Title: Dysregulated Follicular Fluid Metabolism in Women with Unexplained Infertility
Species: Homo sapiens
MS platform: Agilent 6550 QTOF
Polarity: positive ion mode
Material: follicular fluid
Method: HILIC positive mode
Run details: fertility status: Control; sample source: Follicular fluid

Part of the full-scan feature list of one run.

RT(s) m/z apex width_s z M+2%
1027 346.175 3.2e3 459 - -
1027 256.119 2.7e3 43 - -
1027 787.663 2.7e3 40 - -
1027 596.597 2.6e3 23 - -
1027 349.210 2.3e3 31 - -
1027 318.097 2.0e3 40 - -
1030 708.691 1.0e4 23 1 -
1030 615.574 5.9e3 28 1 -
1030 143.152 5.8e3 54 - -
1030 289.225 5.5e3 28 - -
1030 348.155 5.3e3 528 - -
1030 360.158 5.1e3 391 - -
1030 800.609 4.6e3 35 1 -
1030 301.224 4.0e3 27 - -
1030 221.199 3.7e3 43 - -
1030 254.103 3.4e3 670 - -
1030 223.214 3.3e3 31 - -
1030 261.157 2.6e3 28 - -
1030 317.256 2.2e3 16 - -
1030 395.197 2.1e3 28 - -
1030 510.256 2.0e3 40 - -
1030 281.029 1.9e3 35 - -
1030 337.212 1.7e3 47 - -
1035 405.212 1.1e4 404 - -
1035 656.576 5.8e3 24 1 -
1035 291.133 4.4e3 426 - -
1035 293.149 4.3e3 483 - -
1035 112.111 3.7e3 56 - -
1035 287.245 2.9e3 24 - -
1035 307.165 2.7e3 505 - -
1035 376.186 2.4e3 184 - -
1035 241.145 2.2e3 39 - -
1035 490.264 2.2e3 47 - -
1035 431.153 2.1e3 28 - -
1035 470.132 2.0e3 43 - -
1035 305.162 2.0e3 28 - -
1035 356.167 2.0e3 36 - -
1035 423.166 1.9e3 32 - -
1035 339.158 1.9e3 36 - -
1035 761.581 1.8e3 23 - -
